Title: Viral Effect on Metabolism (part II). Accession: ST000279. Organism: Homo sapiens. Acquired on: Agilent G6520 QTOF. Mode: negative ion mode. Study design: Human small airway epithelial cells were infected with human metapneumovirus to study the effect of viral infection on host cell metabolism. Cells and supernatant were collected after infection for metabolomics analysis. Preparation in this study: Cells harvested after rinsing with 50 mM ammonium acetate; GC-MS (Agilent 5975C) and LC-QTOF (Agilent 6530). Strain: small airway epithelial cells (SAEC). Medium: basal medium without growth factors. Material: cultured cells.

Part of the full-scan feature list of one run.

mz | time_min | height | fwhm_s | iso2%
367.063 | 28.60 | 1.2e3 | 15 | -
419.244 | 28.61 | 1.4e3 | 20 | -
366.107 | 28.65 | 1.5e3 | 15 | -
145.033 | 28.65 | 1.5e3 | 8 | -
315.252 | 28.66 | 1.4e3 | 5 | -
157.086 | 28.66 | 1.2e3 | 177 | -
583.342 | 28.68 | 1.6e3 | 27 | -
297.154 | 28.68 | 1.4e3 | 49 | -
392.234 | 28.68 | 1.2e3 | 13 | -
388.133 | 28.70 | 1.3e3 | 16 | -
441.108 | 28.70 | 1.3e3 | 26 | -
430.251 | 28.70 | 1.3e3 | 37 | -
417.268 | 28.71 | 2.1e3 | 21 | -
277.057 | 28.75 | 1.6e3 | 30 | -
474.286 | 28.75 | 1.4e3 | 9 | -
255.023 | 28.76 | 2.0e3 | 39 | -
117.001 | 28.76 | 1.4e3 | 160 | -
192.905 | 28.76 | 1.2e3 | 136 | -
445.273 | 28.76 | 1.2e3 | 44 | -
248.054 | 28.78 | 1.8e3 | 22 | -
210.920 | 28.78 | 1.5e3 | 87 | -
366.151 | 28.78 | 1.3e3 | 16 | -
289.123 | 28.80 | 1.4e3 | 10 | -
341.029 | 28.81 | 1.9e3 | 27 | -
316.063 | 28.81 | 1.2e3 | 65 | -
347.210 | 28.85 | 1.7e3 | 40 | -
347.088 | 28.85 | 1.3e3 | 60 | -
420.257 | 28.86 | 1.7e3 | 9 | -
415.261 | 28.86 | 1.3e3 | 21 | -
625.386 | 28.86 | 1.2e3 | 10 | -
307.014 | 28.88 | 2.1e3 | 59 | -
446.278 | 28.90 | 1.8e3 | 14 | -
474.281 | 28.90 | 1.3e3 | 28 | -
210.973 | 28.90 | 1.2e3 | 18 | -
345.004 | 28.91 | 2.4e3 | 8 | -
460.295 | 28.91 | 1.3e3 | 6 | -
345.000 | 28.93 | 2.4e3 | 16 | -
565.327 | 28.95 | 1.3e3 | 34 | -
423.096 | 28.95 | 1.3e3 | 127 | -
276.049 | 28.96 | 1.2e3 | 28 | -
462.281 | 28.98 | 1.7e3 | 68 | -
489.300 | 28.98 | 1.6e3 | 23 | -
156.952 | 29.00 | 1.7e3 | 10 | -
261.059 | 29.01 | 1.8e3 | 51 | -
366.154 | 29.03 | 1.3e3 | 6 | -
307.015 | 29.06 | 2.0e3 | 14 | -
337.234 | 29.06 | 1.9e3 | 149 | -
590.341 | 29.06 | 1.2e3 | 5 | -
326.021 | 29.08 | 1.4e3 | 24 | -
267.148 | 29.10 | 2.4e3 | 29 | -
289.120 | 29.10 | 1.3e3 | 7 | -
441.106 | 29.10 | 1.3e3 | 25 | -
287.046 | 29.11 | 1.9e3 | 14 | -
366.109 | 29.11 | 1.6e3 | 14 | -
487.280 | 29.11 | 1.3e3 | 5 | -
391.241 | 29.15 | 2.2e3 | 103 | -
277.060 | 29.15 | 1.5e3 | 13 | -
210.918 | 29.15 | 1.4e3 | 17 | -
444.257 | 29.15 | 1.4e3 | 54 | -
392.235 | 29.15 | 1.2e3 | 12 | -
311.170 | 29.16 | 2.2e3 | 162 | -
361.191 | 29.16 | 2.0e3 | 95 | -
194.058 | 29.16 | 1.9e3 | 54 | -
297.151 | 29.16 | 1.3e3 | 11 | -
419.249 | 29.16 | 1.3e3 | 8 | -
365.239 | 29.18 | 1.7e3 | 14 | -
460.301 | 29.18 | 1.5e3 | 14 | -
625.388 | 29.18 | 1.4e3 | 58 | -
234.050 | 29.18 | 1.4e3 | 15 | -
429.264 | 29.18 | 1.2e3 | 28 | -
417.266 | 29.20 | 2.0e3 | 37 | -
397.137 | 29.21 | 2.5e3 | 181 | -
474.284 | 29.21 | 1.6e3 | 13 | -
420.247 | 29.21 | 1.5e3 | 37 | -
490.296 | 29.23 | 1.3e3 | 14 | -
450.296 | 29.23 | 1.2e3 | 22 | -
445.281 | 29.25 | 1.3e3 | 14 | -
268.155 | 29.26 | 1.4e3 | 128 | -
191.024 | 29.28 | 1.3e3 | 14 | -
455.121 | 29.28 | 1.2e3 | 61 | -
261.060 | 29.30 | 1.8e3 | 11 | -
423.097 | 29.31 | 1.5e3 | 49 | -
538.328 | 29.33 | 1.2e3 | 13 | -
590.348 | 29.33 | 1.2e3 | 33 | -
487.288 | 29.35 | 1.5e3 | 21 | -
474.274 | 29.35 | 1.4e3 | 24 | -
564.338 | 29.35 | 1.4e3 | 9 | -
473.286 | 29.36 | 2.4e3 | 33 | -
341.030 | 29.36 | 1.9e3 | 84 | -
306.154 | 29.36 | 1.3e3 | 24 | -
610.354 | 29.38 | 1.3e3 | 29 | -
350.108 | 29.38 | 1.2e3 | 6 | -
377.190 | 29.40 | 1.8e3 | 59 | -
430.248 | 29.40 | 1.3e3 | 32 | -
624.389 | 29.41 | 1.2e3 | 24 | -
254.077 | 29.43 | 1.3e3 | 9 | -
489.295 | 29.46 | 1.5e3 | 34 | -
420.243 | 29.46 | 1.3e3 | 12 | -
366.057 | 29.46 | 1.3e3 | 8 | -
365.233 | 29.50 | 2.0e3 | 19 | -
583.343 | 29.50 | 1.5e3 | 48 | -
474.282 | 29.51 | 1.7e3 | 67 | -
339.201 | 29.51 | 1.3e3 | 15 | -
195.038 | 29.53 | 2.0e3 | 25 | -
435.272 | 29.53 | 1.9e3 | 7 | -
178.986 | 29.56 | 1.8e3 | 122 | -
347.209 | 29.56 | 1.4e3 | 15 | -
460.298 | 29.56 | 1.3e3 | 7 | -
215.037 | 29.58 | 1.8e3 | 61 | -
443.090 | 29.58 | 1.7e3 | 100 | -
366.108 | 29.58 | 1.3e3 | 26 | -
445.278 | 29.58 | 1.1e3 | 13 | -
449.285 | 29.61 | 2.5e3 | 109 | -
287.046 | 29.61 | 1.7e3 | 37 | -
404.233 | 29.61 | 1.5e3 | 102 | -
366.054 | 29.61 | 1.5e3 | 152 | -
590.351 | 29.61 | 1.3e3 | 16 | -
234.051 | 29.61 | 1.3e3 | 59 | -
565.328 | 29.63 | 1.4e3 | 40 | -
347.088 | 29.63 | 1.2e3 | 6 | -
419.256 | 29.65 | 1.2e3 | 8 | -
263.103 | 29.66 | 2.2e3 | 26 | -
487.285 | 29.66 | 1.4e3 | 37 | -
344.996 | 29.68 | 2.4e3 | 17 | -
564.341 | 29.68 | 1.4e3 | 99 | -
439.109 | 29.68 | 1.2e3 | 9 | -
306.153 | 29.68 | 1.2e3 | 40 | -
473.286 | 29.71 | 2.2e3 | 119 | -
156.948 | 29.71 | 1.8e3 | 8 | -
476.319 | 29.71 | 1.3e3 | 15 | -
420.246 | 29.73 | 1.3e3 | 10 | -
277.059 | 29.75 | 1.6e3 | 7 | -
365.246 | 29.75 | 1.4e3 | 14 | -
460.299 | 29.75 | 1.4e3 | 8 | -
287.100 | 29.76 | 1.9e3 | 39 | -
391.237 | 29.76 | 1.8e3 | 17 | -
352.092 | 29.78 | 2.0e3 | 36 | -
377.192 | 29.80 | 1.4e3 | 18 | -
441.108 | 29.80 | 1.3e3 | 56 | -
235.108 | 29.81 | 1.4e3 | 43 | -
191.026 | 29.81 | 1.2e3 | 5 | -
309.006 | 29.85 | 1.2e3 | 10 | -
439.110 | 29.85 | 1.2e3 | 36 | -
419.246 | 29.85 | 1.2e3 | 7 | -
277.056 | 29.86 | 1.6e3 | 30 | -
592.332 | 29.88 | 1.4e3 | 106 | -
491.294 | 29.88 | 1.3e3 | 21 | -
347.210 | 29.88 | 1.3e3 | 23 | -
315.253 | 29.90 | 1.4e3 | 27 | -
417.264 | 29.91 | 1.6e3 | 38 | -
462.282 | 29.91 | 1.4e3 | 40 | -
430.975 | 29.93 | 1.6e3 | 204 | -
474.276 | 29.93 | 1.5e3 | 11 | -
460.294 | 29.93 | 1.4e3 | 23 | -
423.095 | 29.93 | 1.3e3 | 33 | -
366.057 | 29.93 | 1.2e3 | 4 | -
344.998 | 29.95 | 2.5e3 | 47 | -
377.196 | 29.95 | 1.4e3 | 5 | -
446.271 | 29.96 | 1.7e3 | 16 | -
191.023 | 29.96 | 1.1e3 | 12 | -
255.024 | 29.98 | 2.1e3 | 127 | -
248.053 | 29.98 | 1.6e3 | 12 | -
286.912 | 29.98 | 1.2e3 | 89 | -
756.458 | 29.98 | 1.2e3 | 33 | -
185.154 | 30.01 | 1.2e3 | 131 | -
352.038 | 30.03 | 2.5e3 | 238 | -
178.047 | 30.03 | 1.5e3 | 197 | -
417.265 | 30.06 | 1.6e3 | 30 | -
287.048 | 30.08 | 1.5e3 | 37 | -
366.154 | 30.08 | 1.3e3 | 6 | -
366.108 | 30.08 | 1.2e3 | 18 | -
316.065 | 30.10 | 1.2e3 | 18 | -
350.109 | 30.10 | 1.2e3 | 32 | -
295.180 | 30.10 | 1.2e3 | 28 | -
377.191 | 30.11 | 1.5e3 | 24 | -
234.048 | 30.13 | 1.6e3 | 17 | -
489.297 | 30.13 | 1.6e3 | 16 | -
263.104 | 30.15 | 2.1e3 | 24 | -
156.950 | 30.16 | 2.0e3 | 45 | -
145.034 | 30.16 | 1.6e3 | 118 | -
339.201 | 30.16 | 1.3e3 | 10 | -
306.149 | 30.16 | 1.3e3 | 7 | -
476.311 | 30.16 | 1.2e3 | 7 | -
261.127 | 30.18 | 1.9e3 | 60 | -
208.935 | 30.20 | 2.2e3 | 34 | -
420.243 | 30.21 | 1.2e3 | 15 | -
494.970 | 30.23 | 1.5e3 | 208 | -
409.197 | 30.23 | 1.2e3 | 29 | -
487.280 | 30.26 | 1.2e3 | 7 | -
446.275 | 30.30 | 1.6e3 | 24 | -
277.057 | 30.30 | 1.5e3 | 14 | -
244.991 | 30.30 | 1.3e3 | 20 | -
583.338 | 30.30 | 1.3e3 | 10 | -
372.112 | 30.31 | 1.6e3 | 83 | -
210.922 | 30.31 | 1.4e3 | 44 | -
419.246 | 30.31 | 1.1e3 | 13 | -
263.101 | 30.33 | 1.8e3 | 7 | -
381.079 | 30.33 | 1.1e3 | 28 | -
463.286 | 30.35 | 1.5e3 | 7 | -
489.303 | 30.35 | 1.5e3 | 7 | -
347.211 | 30.35 | 1.4e3 | 41 | -
289.118 | 30.35 | 1.3e3 | 32 | -
129.093 | 30.35 | 1.3e3 | 244 | -
476.312 | 30.35 | 1.2e3 | 20 | -
325.184 | 30.36 | 2.4e3 | 98 | -
430.250 | 30.36 | 1.4e3 | 48 | -
297.153 | 30.38 | 1.3e3 | 19 | -
191.023 | 30.40 | 1.5e3 | 38 | -
361.192 | 30.41 | 1.7e3 | 32 | -
234.050 | 30.41 | 1.4e3 | 13 | -
443.085 | 30.45 | 1.5e3 | 10 | -
291.105 | 30.46 | 2.5e3 | 12 | -
309.083 | 30.46 | 1.3e3 | 97 | -
487.284 | 30.50 | 1.4e3 | 33 | -
365.243 | 30.50 | 1.4e3 | 9 | -
326.023 | 30.50 | 1.3e3 | 24 | -
439.112 | 30.51 | 1.2e3 | 38 | -
263.101 | 30.55 | 2.0e3 | 7 | -
372.107 | 30.55 | 1.2e3 | 8 | -
352.090 | 30.60 | 1.8e3 | 73 | -
417.267 | 30.60 | 1.4e3 | 17 | -
366.055 | 30.60 | 1.3e3 | 10 | -
210.921 | 30.61 | 1.5e3 | 23 | -
289.114 | 30.61 | 1.4e3 | 5 | -
277.056 | 30.63 | 1.6e3 | 62 | -
263.104 | 30.65 | 2.0e3 | 30 | -
194.986 | 30.65 | 1.7e3 | 22 | -
137.032 | 30.65 | 1.1e3 | 7 | -
474.284 | 30.66 | 1.3e3 | 7 | -
234.053 | 30.66 | 1.1e3 | 10 | -
365.248 | 30.70 | 1.4e3 | 9 | -
306.152 | 30.70 | 1.2e3 | 41 | -
420.247 | 30.71 | 1.2e3 | 10 | -
297.156 | 30.73 | 1.4e3 | 15 | -
352.856 | 30.73 | 1.2e3 | 67 | -
418.254 | 30.75 | 1.6e3 | 10 | -
564.339 | 30.75 | 1.4e3 | 48 | -
301.073 | 30.75 | 1.2e3 | 26 | -
459.308 | 30.76 | 2.2e3 | 59 | -
462.277 | 30.76 | 1.5e3 | 22 | -
417.260 | 30.76 | 1.3e3 | 42 | -
156.949 | 30.78 | 1.9e3 | 36 | -
377.193 | 30.78 | 1.3e3 | 15 | -
138.941 | 30.78 | 1.3e3 | 60 | -
313.987 | 30.78 | 1.2e3 | 50 | -
476.301 | 30.78 | 1.2e3 | 25 | -
261.059 | 30.80 | 2.4e3 | 104 | -
391.237 | 30.80 | 1.6e3 | 34 | -
544.965 | 30.80 | 1.5e3 | 189 | -
609.354 | 30.81 | 1.3e3 | 8 | -
234.049 | 30.83 | 1.6e3 | 48 | -
135.972 | 30.83 | 1.3e3 | 103 | -
287.100 | 30.85 | 2.0e3 | 51 | -
564.343 | 30.85 | 1.2e3 | 11 | -
372.109 | 30.86 | 1.5e3 | 10 | -
590.350 | 30.90 | 1.4e3 | 46 | -
195.039 | 30.91 | 1.8e3 | 16 | -
446.272 | 30.91 | 1.5e3 | 35 | -
156.951 | 30.93 | 1.7e3 | 13 | -
297.153 | 30.93 | 1.6e3 | 50 | -
145.033 | 30.93 | 1.5e3 | 39 | -
341.029 | 30.95 | 1.8e3 | 54 | -
276.050 | 30.95 | 1.5e3 | 118 | -
117.001 | 30.96 | 1.4e3 | 58 | -
489.298 | 30.96 | 1.4e3 | 26 | -
326.024 | 30.96 | 1.3e3 | 14 | -
307.013 | 30.98 | 2.5e3 | 137 | -
428.265 | 30.98 | 1.2e3 | 58 | -
434.290 | 31.00 | 2.2e3 | 44 | -
463.286 | 31.00 | 1.8e3 | 55 | -
449.287 | 31.00 | 1.8e3 | 10 | -
213.185 | 31.00 | 1.2e3 | 56 | -
194.057 | 31.01 | 2.0e3 | 113 | -
347.012 | 31.01 | 1.3e3 | 33 | -
268.153 | 31.01 | 1.2e3 | 57 | -
605.998 | 31.01 | 1.2e3 | 188 | -
321.212 | 31.03 | 2.2e3 | 7 | -
194.988 | 31.03 | 1.3e3 | 13 | -
377.188 | 31.05 | 1.4e3 | 28 | -
186.977 | 31.06 | 1.4e3 | 8 | -
609.357 | 31.06 | 1.3e3 | 27 | -
194.059 | 31.08 | 1.7e3 | 12 | -
287.046 | 31.08 | 1.6e3 | 58 | -
248.051 | 31.10 | 2.0e3 | 78 | -
365.245 | 31.10 | 1.4e3 | 22 | -
366.156 | 31.10 | 1.2e3 | 6 | -
210.921 | 31.11 | 1.3e3 | 39 | -
261.058 | 31.13 | 2.5e3 | 32 | -
448.262 | 31.13 | 2.1e3 | 11 | -
261.128 | 31.13 | 1.8e3 | 31 | -
208.936 | 31.13 | 1.7e3 | 48 | -
215.037 | 31.13 | 1.7e3 | 105 | -
1177.237 | 31.13 | 1.6e3 | 185 | -
372.111 | 31.13 | 1.4e3 | 27 | -
423.095 | 31.13 | 1.3e3 | 4 | -
391.232 | 31.15 | 1.2e3 | 4 | -
254.075 | 31.16 | 1.5e3 | 102 | -
276.106 | 31.16 | 1.1e3 | 34 | -
315.253 | 31.18 | 1.4e3 | 19 | -
462.279 | 31.18 | 1.2e3 | 28 | -
366.055 | 31.20 | 1.5e3 | 8 | -
345.000 | 31.21 | 2.0e3 | 25 | -
178.986 | 31.21 | 1.3e3 | 46 | -
441.109 | 31.21 | 1.3e3 | 64 | -
210.918 | 31.21 | 1.2e3 | 12 | -
347.090 | 31.21 | 1.2e3 | 20 | -
258.925 | 31.21 | 1.2e3 | 13 | -
391.238 | 31.23 | 1.6e3 | 17 | -
248.048 | 31.25 | 1.8e3 | 7 | -
366.107 | 31.25 | 1.5e3 | 29 | -
480.970 | 31.25 | 1.2e3 | 170 | -
435.275 | 31.26 | 1.6e3 | 11 | -
156.953 | 31.26 | 1.5e3 | 9 | -
285.261 | 31.26 | 1.2e3 | 13 | -
115.077 | 31.28 | 1.7e3 | 92 | -
286.913 | 31.28 | 1.3e3 | 16 | -
285.263 | 31.31 | 1.3e3 | 15 | -
1041.041 | 31.31 | 1.3e3 | 270 | -
404.231 | 31.31 | 1.2e3 | 28 | -
435.267 | 31.31 | 1.2e3 | 5 | -
269.247 | 31.33 | 2.2e3 | 143 | -
183.008 | 31.33 | 1.6e3 | 106 | -
339.199 | 31.33 | 1.6e3 | 28 | -
780.028 | 31.33 | 1.2e3 | 181 | -
356.994 | 31.33 | 1.2e3 | 63 | -
417.266 | 31.35 | 1.5e3 | 14 | -
582.364 | 31.36 | 1.4e3 | 7 | -
316.064 | 31.36 | 1.3e3 | 75 | -
289.117 | 31.36 | 1.3e3 | 11 | -
940.001 | 31.38 | 2.5e3 | 107 | -
337.235 | 31.40 | 2.0e3 | 91 | -
365.251 | 31.40 | 1.7e3 | 8 | -
194.984 | 31.41 | 1.3e3 | 12 | -
487.279 | 31.41 | 1.2e3 | 5 | -
443.090 | 31.43 | 1.4e3 | 27 | -
213.185 | 31.43 | 1.2e3 | 21 | -
289.121 | 31.45 | 1.6e3 | 9 | -
377.192 | 31.45 | 1.3e3 | 9 | -
957.970 | 31.45 | 1.2e3 | 111 | -
178.048 | 31.45 | 1.2e3 | 11 | -
263.116 | 31.50 | 2.2e3 | 5 | -
459.319 | 31.50 | 1.9e3 | 6 | -
352.104 | 31.50 | 1.7e3 | 5 | -
275.232 | 31.50 | 1.6e3 | 5 | -
590.346 | 31.50 | 1.2e3 | 23 | -
397.151 | 31.51 | 2.4e3 | 5 | -
345.104 | 31.51 | 2.2e3 | 4 | -
383.136 | 31.51 | 2.1e3 | 5 | -
294.196 | 31.51 | 1.9e3 | 5 | -
366.123 | 31.51 | 1.8e3 | 5 | -
210.930 | 31.51 | 1.4e3 | 5 | -
178.056 | 31.51 | 1.3e3 | 5 | -
334.158 | 31.53 | 2.0e3 | 5 | -
446.282 | 31.53 | 1.4e3 | 7 | -
327.028 | 31.55 | 2.5e3 | 5 | -
448.281 | 31.55 | 2.2e3 | 4 | -
155.957 | 31.55 | 2.2e3 | 5 | -
267.158 | 31.55 | 2.1e3 | 4 | -
125.008 | 31.60 | 1.9e3 | 5 | -
473.285 | 31.60 | 1.6e3 | 29 | -
463.287 | 31.60 | 1.4e3 | 21 | -
279.231 | 31.60 | 1.2e3 | 17 | -
287.100 | 31.61 | 2.1e3 | 26 | -
178.986 | 31.61 | 1.5e3 | 95 | -
423.097 | 31.61 | 1.2e3 | 25 | -
447.273 | 31.63 | 2.3e3 | 162 | -
418.251 | 31.63 | 1.8e3 | 6 | -
434.285 | 31.63 | 1.6e3 | 9 | -
377.191 | 31.63 | 1.4e3 | 8 | -
365.248 | 31.63 | 1.4e3 | 11 | -
285.267 | 31.63 | 1.2e3 | 10 | -
250.039 | 31.63 | 1.2e3 | 10 | -
155.946 | 31.65 | 1.8e3 | 20 | -
174.958 | 31.66 | 2.4e3 | 19 | -
254.022 | 31.66 | 1.8e3 | 126 | -
446.269 | 31.66 | 1.7e3 | 8 | -
307.013 | 31.68 | 2.1e3 | 7 | -
388.133 | 31.68 | 1.7e3 | 49 | -
366.053 | 31.68 | 1.7e3 | 138 | -
444.972 | 31.68 | 1.6e3 | 26 | -
489.299 | 31.68 | 1.4e3 | 21 | -
157.032 | 31.68 | 1.3e3 | 22 | -
194.941 | 31.68 | 1.3e3 | 5 | -
250.034 | 31.70 | 1.1e3 | 12 | -
275.220 | 31.71 | 1.6e3 | 45 | -
156.948 | 31.71 | 1.5e3 | 16 | -
367.064 | 31.71 | 1.2e3 | 12 | -
255.026 | 31.73 | 1.9e3 | 52 | -
165.022 | 31.76 | 2.4e3 | 175 | -
459.307 | 31.76 | 2.4e3 | 29 | -
383.121 | 31.76 | 2.1e3 | 187 | -
461.290 | 31.76 | 2.0e3 | 29 | -
419.244 | 31.76 | 1.2e3 | 9 | -
404.232 | 31.78 | 1.3e3 | 26 | -
462.283 | 31.78 | 1.2e3 | 10 | -
248.051 | 31.80 | 1.8e3 | 17 | -
254.074 | 31.80 | 1.3e3 | 18 | -
132.937 | 31.80 | 1.2e3 | 31 | -
307.013 | 31.85 | 2.1e3 | 21 | -
263.101 | 31.85 | 1.9e3 | 28 | -
